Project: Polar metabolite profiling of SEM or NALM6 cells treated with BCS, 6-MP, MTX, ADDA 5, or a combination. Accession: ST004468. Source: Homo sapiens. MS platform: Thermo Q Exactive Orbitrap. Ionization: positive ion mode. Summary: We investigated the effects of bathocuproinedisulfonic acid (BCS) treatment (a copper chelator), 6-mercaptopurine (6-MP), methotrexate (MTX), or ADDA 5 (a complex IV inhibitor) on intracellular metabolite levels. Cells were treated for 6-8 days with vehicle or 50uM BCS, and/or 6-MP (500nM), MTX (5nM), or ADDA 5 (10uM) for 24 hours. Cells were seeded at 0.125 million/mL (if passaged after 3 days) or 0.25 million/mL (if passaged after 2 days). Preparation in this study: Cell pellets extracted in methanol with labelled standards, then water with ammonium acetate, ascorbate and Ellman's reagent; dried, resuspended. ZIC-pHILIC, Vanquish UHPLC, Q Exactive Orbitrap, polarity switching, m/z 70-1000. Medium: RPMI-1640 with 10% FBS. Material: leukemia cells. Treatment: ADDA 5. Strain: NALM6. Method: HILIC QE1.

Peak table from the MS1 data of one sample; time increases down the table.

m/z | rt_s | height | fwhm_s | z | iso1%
230.113 | 387 | 5.2e5 | 18 | - | -
119.049 | 387 | 4.7e5 | 18 | - | -
321.129 | 387 | 4.4e5 | 21 | - | -
227.054 | 387 | 4.2e5 | 19 | - | -
454.177 | 387 | 4.0e5 | 10 | - | -
297.134 | 387 | 4.0e5 | 51 | - | -
279.070 | 387 | 3.6e5 | 21 | - | -
186.076 | 387 | 3.4e5 | 64 | - | -
288.071 | 387 | 3.4e5 | 16 | - | -
225.071 | 387 | 3.3e5 | 27 | - | -
142.095 | 387 | 3.1e5 | 19 | - | -
264.107 | 387 | 3.0e5 | 61 | - | -
176.091 | 387 | 2.9e5 | 24 | - | -
126.055 | 387 | 2.7e5 | 42 | - | -
113.034 | 387 | 2.7e5 | 19 | - | -
152.034 | 387 | 2.5e5 | 60 | - | -
329.097 | 387 | 2.5e5 | 39 | - | -
444.149 | 387 | 2.4e5 | 13 | - | -
212.055 | 387 | 2.4e5 | 76 | - | -
304.102 | 387 | 2.1e5 | 30 | - | -
239.139 | 387 | 2.0e5 | 87 | - | -
389.118 | 387 | 1.9e5 | 24 | - | -
371.071 | 387 | 1.9e5 | 13 | - | -
128.070 | 387 | 1.9e5 | 93 | - | -
95.060 | 387 | 1.8e5 | 98 | - | -
166.097 | 387 | 1.8e5 | 85 | - | -
412.389 | 387 | 1.8e5 | 138 | - | -
162.039 | 387 | 1.8e5 | 61 | - | -
352.123 | 387 | 1.7e5 | 16 | - | -
301.053 | 387 | 1.7e5 | 18 | - | -
409.117 | 387 | 1.7e5 | 11 | - | -
316.113 | 387 | 1.6e5 | 51 | - | -
431.075 | 387 | 1.4e5 | 21 | - | -
234.148 | 387 | 1.4e5 | 58 | - | -
183.040 | 387 | 1.2e5 | 14 | - | -
173.092 | 389 | 7.2e5 | 21 | - | -
130.050 | 389 | 6.7e5 | 51 | - | -
204.086 | 389 | 6.7e5 | 53 | - | -
214.071 | 389 | 6.5e5 | 24 | - | -
144.982 | 389 | 5.9e5 | 43 | - | -
236.076 | 389 | 4.5e5 | 18 | - | -
147.044 | 389 | 4.5e5 | 19 | - | -
291.118 | 389 | 4.4e5 | 48 | - | -
197.044 | 389 | 4.0e5 | 22 | - | -
333.129 | 389 | 4.0e5 | 19 | - | -
143.034 | 389 | 4.0e5 | 13 | - | -
246.060 | 389 | 3.7e5 | 18 | - | -
358.367 | 389 | 3.6e5 | 58 | - | -
313.102 | 389 | 3.6e5 | 40 | - | -
148.096 | 389 | 3.5e5 | 14 | - | -
319.113 | 389 | 3.5e5 | 27 | - | -
146.980 | 389 | 3.5e5 | 16 | - | -
188.055 | 389 | 3.4e5 | 22 | - | -
195.122 | 389 | 3.2e5 | 34 | - | -
244.129 | 389 | 2.5e5 | 18 | - | -
318.118 | 389 | 2.4e5 | 13 | - | -
321.092 | 389 | 2.4e5 | 84 | - | -
246.097 | 389 | 2.3e5 | 34 | - | -
308.133 | 389 | 2.3e5 | 14 | - | -
118.065 | 389 | 2.1e5 | 21 | - | -
746.603 | 389 | 2.1e5 | 53 | - | -
239.148 | 389 | 2.0e5 | 27 | - | -
209.044 | 389 | 2.0e5 | 21 | - | -
251.185 | 389 | 1.9e5 | 56 | - | -
334.076 | 389 | 1.9e5 | 22 | - | -
113.023 | 389 | 1.8e5 | 26 | - | -
344.058 | 389 | 1.8e5 | 26 | - | -
734.568 | 389 | 1.7e5 | 61 | - | -
455.072 | 389 | 1.7e5 | 13 | - | -
327.103 | 389 | 1.6e5 | 19 | - | -
233.113 | 389 | 1.6e5 | 39 | - | -
150.127 | 389 | 1.6e5 | 66 | - | -
223.071 | 389 | 1.5e5 | 19 | - | -
117.066 | 389 | 1.5e5 | 26 | - | -
183.028 | 389 | 1.4e5 | 16 | - | -
397.070 | 389 | 1.4e5 | 18 | - | -
160.097 | 389 | 1.4e5 | 58 | - | -
243.049 | 389 | 1.3e5 | 13 | - | -
168.069 | 389 | 1.2e5 | 27 | - | -
439.224 | 389 | 1.2e5 | 16 | - | -
326.106 | 389 | 1.2e5 | 68 | - | -
185.044 | 389 | 1.2e5 | 16 | - | -
212.103 | 389 | 1.1e5 | 21 | - | -
282.116 | 389 | 1.1e5 | 13 | - | -
360.092 | 389 | 1.0e5 | 19 | - | -
152.070 | 389 | 9.8e4 | 22 | - | -
173.044 | 389 | 9.6e4 | 11 | - | -
198.076 | 391 | 3.4e5 | 26 | - | -
385.128 | 391 | 3.1e5 | 14 | - | -
208.103 | 391 | 3.0e5 | 18 | - | -
113.107 | 391 | 2.6e5 | 11 | - | -
152.056 | 391 | 2.4e5 | 22 | - | -
308.097 | 391 | 2.3e5 | 76 | - | -
551.983 | 391 | 1.9e5 | 16 | - | -
352.320 | 391 | 1.5e5 | 71 | - | -
135.080 | 391 | 1.5e5 | 31 | - | -
381.170 | 391 | 1.4e5 | 47 | - | -
85.076 | 392 | 2.7e5 | 18 | - | -
352.087 | 392 | 1.9e5 | 19 | - | -
229.199 | 392 | 1.6e5 | 72 | - | -
196.006 | 392 | 1.0e5 | 10 | - | -
157.133 | 392 | 9.9e4 | 14 | - | -
184.060 | 394 | 6.0e5 | 34 | - | -
75.055 | 394 | 5.6e5 | 76 | - | -
525.146 | 394 | 2.9e5 | 18 | - | -
137.082 | 394 | 2.4e5 | 79 | - | -
139.074 | 394 | 2.1e5 | 22 | - | -
444.124 | 394 | 1.9e5 | 16 | - | -
330.081 | 394 | 1.8e5 | 63 | - | -
163.097 | 394 | 1.5e5 | 22 | - | -
374.069 | 394 | 1.2e5 | 16 | - | -
102.091 | 394 | 1.2e5 | 13 | - | -
144.029 | 394 | 9.4e4 | 31 | - | -
226.180 | 395 | 6.7e5 | 85 | - | -
236.014 | 395 | 6.0e5 | 24 | - | -
351.043 | 395 | 4.3e5 | 13 | - | -
150.076 | 395 | 3.5e5 | 19 | - | -
213.123 | 395 | 2.1e5 | 24 | - | -
307.065 | 395 | 2.1e5 | 24 | - | -
223.100 | 395 | 1.5e5 | 47 | - | -
180.065 | 395 | 1.5e5 | 79 | - | -
292.066 | 395 | 1.4e5 | 24 | - | -
286.055 | 395 | 1.3e5 | 34 | - | -
150.055 | 395 | 1.1e5 | 58 | - | -
140.082 | 397 | 5.7e5 | 39 | - | -
348.092 | 397 | 4.7e5 | 45 | - | -
247.128 | 397 | 2.8e5 | 13 | - | -
170.044 | 397 | 1.3e5 | 14 | - | -
186.039 | 397 | 9.3e4 | 13 | - | -
166.050 | 399 | 1.9e5 | 87 | - | -
370.074 | 399 | 1.7e5 | 19 | - | -
245.076 | 400 | 5.5e5 | 34 | - | -
154.043 | 400 | 2.9e5 | 16 | - | -
246.001 | 400 | 2.4e5 | 27 | - | -
417.113 | 400 | 2.1e5 | 48 | - | -
174.063 | 400 | 1.3e5 | 8 | - | -
161.082 | 400 | 1.1e5 | 24 | - | -
810.132 | 402 | 3.5e5 | 22 | 1 | 30
334.053 | 402 | 1.1e5 | 11 | - | -
171.063 | 402 | 1.0e5 | 6 | - | -
256.045 | 404 | 6.0e5 | 39 | - | -
122.071 | 404 | 1.7e5 | 76 | - | -
371.108 | 404 | 1.6e5 | 51 | - | -
203.055 | 405 | 2.9e5 | 14 | - | -
379.086 | 405 | 2.8e5 | 18 | - | -
243.047 | 405 | 2.6e5 | 19 | - | -
278.026 | 405 | 1.7e5 | 45 | - | -
124.039 | 405 | 1.5e5 | 71 | - | -
307.039 | 405 | 1.4e5 | 8 | - | -
172.133 | 405 | 1.3e5 | 53 | - | -
186.095 | 405 | 1.3e5 | 23 | - | -
363.103 | 405 | 1.2e5 | 13 | - | -
387.102 | 405 | 1.1e5 | 10 | - | -
445.382 | 405 | 1.0e5 | 11 | - | -
170.117 | 405 | 9.9e4 | 13 | - | -
318.079 | 407 | 5.9e5 | 22 | - | -
175.071 | 407 | 3.0e5 | 43 | - | -
203.074 | 407 | 2.1e5 | 27 | - | -
138.038 | 408 | 5.9e5 | 21 | - | -
216.050 | 408 | 4.5e5 | 21 | - | -
203.076 | 408 | 3.4e5 | 23 | - | -
129.065 | 408 | 1.5e5 | 48 | - | -
185.063 | 408 | 1.3e5 | 8 | - | -
718.572 | 408 | 1.3e5 | 31 | - | -
179.074 | 408 | 1.2e5 | 18 | - | -
130.061 | 408 | 1.1e5 | 21 | - | -
518.256 | 410 | 6.2e5 | 55 | - | -
123.055 | 410 | 5.9e5 | 29 | - | -
279.118 | 410 | 5.5e5 | 35 | - | -
243.097 | 410 | 4.3e5 | 26 | - | -
88.112 | 410 | 3.7e5 | 40 | - | -
242.065 | 410 | 2.9e5 | 77 | - | -
124.099 | 410 | 1.9e5 | 27 | - | -
194.117 | 410 | 1.7e5 | 101 | - | -
315.118 | 410 | 1.7e5 | 23 | - | -
168.011 | 410 | 1.3e5 | 53 | - | -
436.222 | 410 | 1.2e5 | 11 | - | -
162.055 | 410 | 1.2e5 | 24 | - | -
525.280 | 410 | 1.1e5 | 23 | - | -
278.121 | 410 | 1.1e5 | 29 | - | -
135.101 | 410 | 1.1e5 | 11 | - | -
111.066 | 412 | 6.9e5 | 68 | - | -
112.050 | 412 | 4.8e5 | 21 | - | -
126.093 | 412 | 3.6e5 | 47 | - | -
203.058 | 412 | 3.5e5 | 10 | - | -
203.056 | 412 | 3.3e5 | 19 | - | -
347.088 | 412 | 1.6e5 | 13 | - | -
193.053 | 412 | 1.5e5 | 24 | - | -
219.061 | 412 | 1.5e5 | 19 | - | -
200.183 | 412 | 1.2e5 | 18 | - | -
248.095 | 412 | 1.2e5 | 10 | - | -
228.232 | 412 | 1.2e5 | 45 | - | -
107.060 | 412 | 1.1e5 | 22 | - | -
149.034 | 413 | 4.3e5 | 21 | - | -
155.092 | 413 | 3.9e5 | 95 | - | -
124.124 | 413 | 3.9e5 | 29 | - | -
109.039 | 413 | 3.7e5 | 21 | - | -
149.082 | 413 | 3.5e5 | 26 | - | -
124.051 | 413 | 3.2e5 | 29 | - | -
166.108 | 413 | 3.0e5 | 69 | - | -
